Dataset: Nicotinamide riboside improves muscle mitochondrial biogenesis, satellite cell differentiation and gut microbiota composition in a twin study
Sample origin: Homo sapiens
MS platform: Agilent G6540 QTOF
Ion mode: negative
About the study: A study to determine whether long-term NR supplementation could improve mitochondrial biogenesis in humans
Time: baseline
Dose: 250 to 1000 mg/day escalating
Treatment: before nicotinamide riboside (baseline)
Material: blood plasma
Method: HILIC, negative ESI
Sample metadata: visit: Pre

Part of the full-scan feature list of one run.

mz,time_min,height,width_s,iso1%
944.998,1.04,9.4e2,12,-
767.005,1.04,9.2e2,23,-
200.998,1.04,9.1e2,9,-
877.010,1.04,8.9e2,23,-
869.007,1.04,8.9e2,32,-
638.995,1.04,8.8e2,18,-
755.001,1.04,8.8e2,14,-
823.004,1.04,8.7e2,18,-
739.011,1.04,8.7e2,11,-
799.002,1.04,8.6e2,12,-
723.000,1.04,8.6e2,21,-
270.996,1.04,8.3e2,5,-
94.995,1.04,8.2e2,7,-
889.002,1.04,8.2e2,20,-
577.000,1.05,1.3e3,26,-
464.998,1.05,1.3e3,18,-
562.999,1.05,1.2e3,36,-
488.997,1.05,1.2e3,17,-
580.995,1.05,1.2e3,12,-
538.997,1.05,1.2e3,23,-
667.000,1.05,1.2e3,33,-
250.990,1.05,1.2e3,7,-
280.988,1.05,1.2e3,5,-
787.006,1.05,1.1e3,28,-
360.991,1.05,1.1e3,9,-
698.994,1.05,1.1e3,10,-
649.000,1.05,1.1e3,40,-
383.003,1.05,1.0e3,6,-
719.003,1.05,1.0e3,23,-
460.993,1.05,1.0e3,8,-
843.007,1.05,9.6e2,20,-
272.997,1.05,9.5e2,7,-
759.008,1.05,9.2e2,20,-
791.011,1.05,9.2e2,5,-
749.004,1.05,8.9e2,29,-
732.999,1.05,8.8e2,7,-
236.998,1.05,8.2e2,7,-
1005.007,1.05,8.2e2,10,-
414.995,1.06,1.2e3,20,-
396.994,1.06,1.1e3,21,-
362.994,1.06,1.1e3,29,-
809.012,1.06,1.1e3,5,-
404.991,1.06,1.1e3,5,-
669.003,1.06,1.1e3,32,-
620.999,1.06,1.0e3,30,-
879.003,1.06,1.0e3,15,-
824.998,1.06,9.7e2,7,-
288.998,1.06,8.9e2,7,-
797.005,1.06,8.5e2,20,-
861.008,1.06,8.4e2,29,-
296.997,1.07,1.1e3,10,-
607.001,1.07,1.0e3,51,-
542.993,1.09,1.0e3,15,-
256.987,1.09,9.4e2,3,-
733.008,1.09,8.2e2,4,-
236.980,1.10,9.0e2,3,-
594.995,1.12,1.2e3,7,-
552.992,1.12,8.8e2,4,-
640.995,1.13,8.8e2,9,-
618.998,1.13,8.6e2,8,-
405.001,1.14,1.3e3,4,-
731.008,1.14,8.4e2,8,-
593.000,1.15,8.9e2,30,-
577.005,1.15,8.7e2,5,-
493.000,1.16,8.3e2,9,-
338.994,1.17,1.1e3,10,-
556.315,1.17,1.1e3,3,-
346.992,1.17,1.0e3,7,-
557.001,1.17,8.6e2,14,-
117.020,1.17,8.3e2,2,-
829.007,1.17,8.3e2,23,-
470.997,1.18,1.2e3,23,-
677.002,1.18,1.2e3,27,-
513.001,1.18,1.0e3,9,-
478.999,1.18,1.0e3,6,-
364.987,1.18,9.5e2,6,-
396.988,1.18,9.0e2,7,-
807.004,1.18,8.8e2,37,-
710.998,1.18,8.4e2,9,-
338.999,1.19,1.1e3,20,-
525.000,1.19,9.6e2,5,-
703.005,1.19,8.6e2,10,-
632.319,1.20,1.3e3,4,-
554.306,1.20,1.2e3,2,-
546.993,1.20,1.1e3,17,-
536.996,1.20,1.0e3,5,-
282.999,1.20,9.7e2,6,-
404.990,1.20,9.0e2,5,-
733.002,1.20,8.6e2,28,-
306.994,1.21,1.1e3,7,-
532.993,1.21,9.4e2,7,-
679.004,1.21,8.3e2,10,-
458.991,1.22,1.3e3,7,-
452.994,1.22,1.0e3,6,-
274.995,1.22,8.9e2,4,-
355.001,1.23,1.1e3,6,-
380.998,1.23,9.7e2,6,-
460.996,1.23,8.9e2,5,-
454.996,1.24,1.2e3,20,-
402.998,1.24,1.2e3,7,-
388.991,1.24,9.9e2,9,-
583.005,1.24,8.8e2,6,-
656.318,1.25,1.2e3,2,-
523.002,1.25,1.2e3,9,-
558.995,1.25,1.2e3,33,-
516.994,1.25,1.0e3,6,-
430.990,1.25,9.3e2,11,-
547.002,1.26,1.2e3,8,-
298.992,1.26,1.1e3,10,-
342.988,1.26,1.0e3,9,-
507.000,1.26,9.8e2,6,-
682.999,1.26,9.4e2,4,-
777.008,1.26,9.1e2,30,-
180.989,1.26,9.0e2,11,-
602.996,1.26,8.5e2,13,-
715.003,1.26,8.4e2,12,-
484.996,1.27,1.3e3,23,-
558.329,1.27,1.2e3,5,-
462.995,1.27,1.1e3,7,-
508.341,1.27,9.3e2,3,-
224.996,1.27,8.7e2,12,-
554.999,1.28,1.3e3,54,-
765.001,1.28,9.1e2,18,-
284.998,1.28,8.3e2,7,-
274.991,1.28,8.2e2,5,-
372.996,1.29,1.2e3,15,-
528.996,1.29,1.0e3,25,-
460.991,1.29,9.4e2,5,-
734.998,1.29,9.0e2,5,-
761.006,1.29,8.4e2,14,-
508.996,1.30,1.0e3,11,-
280.986,1.30,9.4e2,10,-
641.003,1.30,9.1e2,33,-
659.007,1.30,8.6e2,11,-
348.991,1.30,8.2e2,6,-
475.000,1.31,1.1e3,16,-
572.998,1.31,1.1e3,26,-
630.995,1.31,9.7e2,13,-
316.997,1.31,9.6e2,13,-
360.996,1.31,8.8e2,18,-
663.004,1.31,8.5e2,14,-
542.994,1.31,8.4e2,5,-
452.998,1.32,1.2e3,21,-
398.997,1.32,1.1e3,5,-
554.300,1.32,1.0e3,2,-
464.994,1.32,9.8e2,6,-
550.992,1.32,9.3e2,5,-
1084.663,1.33,1.3e3,2,-
306.997,1.33,1.3e3,29,-
619.006,1.33,1.2e3,11,-
655.007,1.33,1.2e3,7,-
316.989,1.33,1.0e3,11,-
292.989,1.33,9.8e2,18,-
661.008,1.33,8.9e2,4,-
735.005,1.33,8.8e2,7,-
895.003,1.33,8.5e2,11,-
770.998,1.33,8.5e2,23,-
540.996,1.34,1.2e3,61,-
1554.994,1.34,1.0e3,2,73
583.000,1.34,9.9e2,6,-
590.998,1.34,9.0e2,15,-
362.990,1.34,8.6e2,10,-
504.999,1.35,1.2e3,114,-
530.996,1.35,1.0e3,18,-
398.994,1.35,1.0e3,7,-
448.994,1.35,9.0e2,9,-
727.004,1.35,8.3e2,15,-
388.996,1.36,1.3e3,12,-
597.001,1.36,1.3e3,62,-
376.994,1.36,1.2e3,6,-
410.994,1.36,1.1e3,6,-
560.998,1.36,1.1e3,17,-
380.992,1.36,9.7e2,26,-
753.004,1.36,9.6e2,18,-
577.005,1.36,9.5e2,4,-
1025.632,1.36,9.2e2,3,-
739.004,1.36,8.8e2,12,-
683.015,1.36,8.6e2,9,-
328.994,1.36,8.5e2,10,-
729.009,1.36,8.2e2,5,-
569.000,1.37,1.1e3,34,-
1103.652,1.37,1.0e3,4,-
839.013,1.37,8.2e2,6,-
228.992,1.38,9.8e2,31,-
497.003,1.38,9.5e2,15,-
595.005,1.39,1.0e3,5,-
725.006,1.39,9.0e2,30,-
342.994,1.40,1.1e3,5,-
379.000,1.40,9.5e2,6,-
511.005,1.40,9.4e2,6,-
825.017,1.40,9.0e2,4,-
643.002,1.40,9.0e2,11,-
833.018,1.40,8.5e2,4,-
291.003,1.42,9.0e2,7,-
691.002,1.42,8.6e2,9,-
538.993,1.43,1.2e3,14,-
256.988,1.43,1.1e3,24,-
495.001,1.43,1.0e3,9,-
799.005,1.43,1.0e3,28,-
839.004,1.43,9.4e2,51,-
